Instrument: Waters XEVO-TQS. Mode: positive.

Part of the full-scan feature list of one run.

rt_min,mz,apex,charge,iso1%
8.02,138.775,5.0e6,-,-
8.02,139.095,4.9e6,-,-
8.02,326.886,4.2e6,-,-
8.02,272.610,3.9e6,-,-
8.02,129.878,3.8e6,-,-
8.04,405.228,1.5e7,-,-
8.04,404.652,1.3e7,-,-
8.04,223.134,9.7e6,-,-
8.04,405.484,8.4e6,-,-
8.04,405.548,7.5e6,-,-
8.04,405.997,6.0e6,-,-
8.04,405.868,5.6e6,-,-
8.04,288.483,5.6e6,-,-
8.04,387.755,5.1e6,-,-
8.04,387.819,4.8e6,-,-
8.04,227.102,4.8e6,-,-
8.04,228.254,4.4e6,-,-
8.04,195.036,3.9e6,-,-
8.04,227.806,3.9e6,-,-
8.04,132.695,3.7e6,-,-
8.05,405.100,1.7e7,-,-
8.05,404.908,1.7e7,-,-
8.05,404.972,1.6e7,-,-
8.05,405.164,1.6e7,-,-
8.05,405.036,1.5e7,-,-
8.05,404.844,1.5e7,-,-
8.05,405.292,1.5e7,-,-
8.05,404.716,1.5e7,-,-
8.05,404.780,1.5e7,-,-
8.05,190.491,9.5e6,-,-
8.05,180.826,8.0e6,-,-
8.05,404.524,7.1e6,-,-
8.05,405.612,6.4e6,-,-
8.05,405.740,6.0e6,-,-
8.05,287.779,5.0e6,-,-
8.05,405.932,4.9e6,-,-
8.05,227.870,4.8e6,-,-
8.05,406.317,4.7e6,-,-
8.05,327.142,4.2e6,-,-
8.05,191.643,3.9e6,-,-
8.05,91.219,3.8e6,-,-
8.07,405.356,1.4e7,-,-
8.07,404.588,1.0e7,-,-
8.07,227.998,6.3e6,-,-
8.07,405.676,6.1e6,-,-
8.07,388.075,5.9e6,-,-
8.07,406.253,4.5e6,-,-
8.07,228.318,4.0e6,-,-
8.07,172.826,3.9e6,-,-
8.09,74.642,1.2e7,-,-
8.09,149.144,9.4e6,-,-
8.09,387.307,9.2e6,-,-
8.09,157.465,7.0e6,-,-
8.09,334.887,5.2e6,-,-
8.09,406.189,5.2e6,-,-
8.09,217.053,4.7e6,-,-
8.09,406.125,4.6e6,-,-
8.09,227.742,4.4e6,-,-
8.10,405.420,1.2e7,-,-
8.10,75.218,1.1e7,-,-
8.10,387.435,8.1e6,-,-
8.10,405.805,5.9e6,-,-
8.10,228.190,4.9e6,-,-
8.10,326.822,4.7e6,-,-
8.10,227.934,4.6e6,-,-
8.10,91.155,4.6e6,-,-
8.10,129.942,3.8e6,-,-
8.10,256.609,3.8e6,-,-
8.12,74.770,1.3e7,-,-
8.12,387.371,8.6e6,-,-
8.12,162.329,6.8e6,-,-
8.12,120.982,6.1e6,-,-
8.12,406.060,6.0e6,-,-
8.12,163.417,5.7e6,-,-
8.12,91.027,5.5e6,-,-
8.12,163.737,5.4e6,-,-
8.14,162.585,1.9e7,-,-
8.14,74.962,1.3e7,-,-
8.14,174.490,6.7e6,-,-
8.14,121.046,5.7e6,-,-
8.14,313.189,5.5e6,-,-
8.14,121.174,5.0e6,-,-
8.14,312.613,4.7e6,-,-
8.14,312.549,4.5e6,-,-
8.15,163.033,2.2e7,-,-
8.15,130.326,1.1e7,-,-
8.15,149.208,8.6e6,-,-
8.15,180.954,7.8e6,-,-
8.15,146.392,6.5e6,-,-
8.15,313.125,6.4e6,-,-
8.15,312.805,6.3e6,-,-
8.15,312.741,5.2e6,-,-
8.15,149.464,4.6e6,-,-
8.15,139.223,4.0e6,-,-
8.15,102.868,3.9e6,-,-
8.17,162.521,1.8e7,-,-
8.17,148.440,1.1e7,-,-
8.17,147.224,8.3e6,-,-
8.17,146.456,8.0e6,-,-
8.17,181.146,7.1e6,-,-
8.17,387.883,5.5e6,-,-
8.17,312.677,5.3e6,-,-
8.17,91.091,5.1e6,-,-
8.17,312.997,5.0e6,-,-
8.17,190.043,4.9e6,-,-
8.17,189.979,4.5e6,-,-
8.19,162.841,2.1e7,-,-
8.19,163.161,1.9e7,-,-
8.19,180.890,8.1e6,-,-
8.19,164.057,5.9e6,-,-
8.19,90.963,4.4e6,-,-
8.19,313.253,4.3e6,-,-
8.20,162.457,1.7e7,-,-
8.20,180.634,7.8e6,-,-
8.20,312.933,6.1e6,-,-
8.20,189.851,4.9e6,-,-
8.20,90.643,4.4e6,-,-
8.20,175.322,4.3e6,-,-
8.20,90.707,4.0e6,-,-
8.20,120.470,3.8e6,-,-
8.22,130.454,1.8e7,-,-
8.22,163.225,1.5e7,-,-
8.22,180.506,6.1e6,-,-
8.24,130.390,1.6e7,-,-
8.24,74.450,9.9e6,-,-
8.24,120.854,5.8e6,-,-
8.24,120.918,5.6e6,-,-
8.24,312.869,5.5e6,-,-
8.24,120.534,4.6e6,-,-
8.24,119.766,4.5e6,-,-
8.24,327.014,4.0e6,-,-
8.25,162.969,2.3e7,-,-
8.25,148.952,1.2e7,-,-
8.25,74.386,4.3e6,-,-
8.25,161.305,4.2e6,-,-
8.25,90.835,4.0e6,-,-
8.25,90.579,3.9e6,-,-
8.25,90.771,3.8e6,-,-
8.27,149.080,1.1e7,-,-
8.27,180.762,6.8e6,-,-
8.27,138.647,4.7e6,-,-
8.29,181.082,1.0e7,-,-
8.29,181.018,8.0e6,-,-
8.29,180.698,7.7e6,-,-
8.29,181.211,7.0e6,-,-
8.29,313.061,5.0e6,-,-
8.29,149.528,4.7e6,-,-
8.29,194.908,4.5e6,-,-
8.30,162.713,2.2e7,-,-
8.30,180.570,7.3e6,-,-
8.30,90.899,5.1e6,-,-
8.30,149.592,4.8e6,-,-
8.30,180.378,3.9e6,-,-
8.32,162.393,1.4e7,-,-
8.32,131.286,1.0e7,-,-
8.32,181.275,4.7e6,-,-
8.32,173.082,4.3e6,-,-
8.32,121.238,3.8e6,-,-
8.34,130.966,2.1e7,-,-
8.34,149.272,5.4e6,-,-
8.35,163.353,6.5e6,-,-
8.37,288.867,4.5e6,-,-
8.37,192.091,4.1e6,-,-
8.37,256.737,3.8e6,-,-
8.39,162.649,2.5e7,-,-
8.39,217.117,4.3e6,-,-
8.39,149.336,4.3e6,-,-
8.40,162.777,2.1e7,-,-
8.40,163.097,2.1e7,-,-
8.40,189.787,4.4e6,-,-
8.40,288.675,4.1e6,-,-
8.40,191.963,3.8e6,-,-
8.42,162.905,2.2e7,-,-
8.42,131.159,1.9e7,-,-
8.42,148.888,1.5e7,-,-
8.42,148.568,1.2e7,-,-
8.44,130.518,2.2e7,-,-
8.44,120.662,4.8e6,-,-
8.44,388.203,4.6e6,-,-
8.45,74.898,1.3e7,-,-
8.45,180.442,7.3e6,-,-
8.54,146.904,1.0e7,-,-
8.64,74.706,1.3e7,-,-
8.64,150.232,5.8e6,-,-
8.64,189.723,4.1e6,-,-
8.71,138.455,4.1e6,-,-
8.72,74.386,5.0e6,-,-
8.72,131.351,4.6e6,-,-
8.72,189.979,3.8e6,-,-
8.74,159.257,6.2e6,-,-
8.74,173.786,4.6e6,-,-
8.74,190.299,3.9e6,-,-
8.76,120.726,6.7e6,-,-
8.77,122.134,3.8e6,-,-
8.89,173.594,3.9e6,-,-
8.96,227.358,3.8e6,-,-
9.04,190.043,3.9e6,-,-
9.14,133.143,3.8e6,-,-
9.61,139.031,3.9e6,-,-
